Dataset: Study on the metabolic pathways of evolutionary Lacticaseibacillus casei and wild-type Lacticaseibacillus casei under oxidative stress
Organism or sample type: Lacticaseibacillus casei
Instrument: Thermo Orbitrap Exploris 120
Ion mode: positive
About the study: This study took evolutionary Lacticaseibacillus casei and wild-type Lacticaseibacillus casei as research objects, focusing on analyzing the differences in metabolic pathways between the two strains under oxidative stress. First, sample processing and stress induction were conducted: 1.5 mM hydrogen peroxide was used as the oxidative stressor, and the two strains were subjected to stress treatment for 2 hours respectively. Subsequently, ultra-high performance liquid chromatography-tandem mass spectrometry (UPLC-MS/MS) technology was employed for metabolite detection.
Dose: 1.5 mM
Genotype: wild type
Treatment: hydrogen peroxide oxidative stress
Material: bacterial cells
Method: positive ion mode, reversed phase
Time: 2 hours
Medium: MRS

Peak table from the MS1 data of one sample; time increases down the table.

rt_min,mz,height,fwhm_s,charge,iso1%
6.32,817.0243,2.1e6,11,-,-
6.32,502.3162,1.4e7,2,1,30
6.32,720.4602,1.8e6,13,1,49
6.33,828.0141,9.2e6,12,-,-
6.33,783.9878,8.9e6,13,2,82
6.33,806.5028,8.3e6,13,2,58
6.33,830.4870,2.4e6,12,1,45
6.33,654.6033,1.8e6,34,-,-
6.33,795.0106,2.4e6,11,1,62
6.33,786.4600,2.2e6,10,2,88
6.33,750.9847,2.1e6,11,-,-
6.34,808.4734,2.2e6,13,-,-
6.34,803.5234,1.2e7,12,2,81
6.34,781.5102,1.2e7,13,2,90
6.34,806.0008,9.7e6,13,1,49
6.34,784.9917,4.5e6,12,-,-
6.34,852.4997,2.7e6,11,2,80
6.34,773.5008,2.6e6,10,-,-
6.34,827.0437,2.5e6,11,-,-
6.34,849.0564,2.3e6,10,-,-
6.34,785.4939,1.8e6,13,-,-
6.35,839.5440,2.0e6,11,-,-
6.35,281.2473,2.8e6,2,-,-
6.36,299.2579,5.5e6,3,1,19
6.36,772.9975,2.2e6,12,1,53
6.36,742.4755,1.9e6,12,2,81
6.36,817.5292,2.1e6,13,-,-
6.37,795.5155,2.2e6,13,-,-
6.37,762.4765,6.5e6,13,-,-
6.37,717.9488,5.7e6,12,-,-
6.37,740.4637,5.6e6,13,2,55
6.38,284.2946,6.4e6,4,1,19
6.38,742.4355,1.9e6,9,-,-
6.38,751.4874,1.8e6,11,2,66
6.39,783.0176,2.3e6,11,-,-
6.39,898.5842,1.9e6,12,-,-
6.39,761.9749,8.0e6,13,-,-
6.40,759.4973,1.2e7,12,-,-
6.40,715.4711,7.6e6,13,-,-
6.40,696.4374,3.2e6,11,2,55
